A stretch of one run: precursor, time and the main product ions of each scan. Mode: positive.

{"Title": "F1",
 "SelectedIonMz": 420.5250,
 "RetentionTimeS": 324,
 "peak_list": [[415.9708,20],[393.9653,16],[239.0455,20],[167.0235,59],[149.0119,87],[131.0015,100]]}

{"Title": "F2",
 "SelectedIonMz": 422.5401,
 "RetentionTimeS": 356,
 "peak_list": [[393.9720,19],[277.0223,18],[167.0225,77],[149.0116,100],[131.0025,83]]}

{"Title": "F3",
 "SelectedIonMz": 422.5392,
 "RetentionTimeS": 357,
 "peak_list": [[393.9740,11],[223.0529,16],[167.0217,34],[149.0117,100],[131.0014,54]]}

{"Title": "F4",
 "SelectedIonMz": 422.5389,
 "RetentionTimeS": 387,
 "peak_list": [[331.9569,22],[167.0209,77],[149.0106,95],[131.0001,100]]}

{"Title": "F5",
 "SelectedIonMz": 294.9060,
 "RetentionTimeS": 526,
 "peak_list": [[257.2668,26],[256.2648,100],[238.2582,8],[102.0878,11],[84.0797,11]]}

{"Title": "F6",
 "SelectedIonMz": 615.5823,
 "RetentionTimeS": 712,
 "peak_list": [[615.5786,100],[346.9750,2],[296.9977,5],[184.9789,5],[179.0289,6],[135.0028,8],[132.9855,4]]}

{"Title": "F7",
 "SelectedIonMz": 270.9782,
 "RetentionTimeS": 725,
 "peak_list": [[230.1422,11],[205.0682,6],[203.0546,4],[135.0023,100],[132.9871,12],[115.9641,5],[104.9914,4]]}

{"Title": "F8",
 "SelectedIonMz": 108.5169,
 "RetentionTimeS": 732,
 "peak_list": [[106.0138,60],[102.9533,28],[101.9462,67],[97.0089,100],[92.9476,42],[88.0024,31],[57.9358,42]]}

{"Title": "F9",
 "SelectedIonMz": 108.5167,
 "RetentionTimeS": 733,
 "peak_list": [[106.0127,29],[102.9574,46],[101.9467,91],[97.0095,100],[90.9453,38],[88.0048,36],[72.9371,50],[57.9343,71]]}

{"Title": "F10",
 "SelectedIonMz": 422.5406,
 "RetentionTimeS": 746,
 "peak_list": [[415.9711,12],[393.9725,14],[331.9513,11],[294.9213,12],[279.9329,11],[265.9163,19],[252.9075,19],[247.9069,16],[217.8953,19],[173.8705,14],[167.0240,62],[149.0125,100],[131.0008,98]]}

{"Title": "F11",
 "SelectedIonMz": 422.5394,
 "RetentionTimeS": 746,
 "peak_list": [[268.9253,10],[265.9158,14],[167.0220,40],[149.0128,100],[131.0007,78],[112.9904,10]]}

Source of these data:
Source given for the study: food metagenome
Instrument: maXis
Method: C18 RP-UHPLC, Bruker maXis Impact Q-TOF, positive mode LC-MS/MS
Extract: ethanol
Material: food and beverage
Study: Global Foodomics dataset 3500
MassIVE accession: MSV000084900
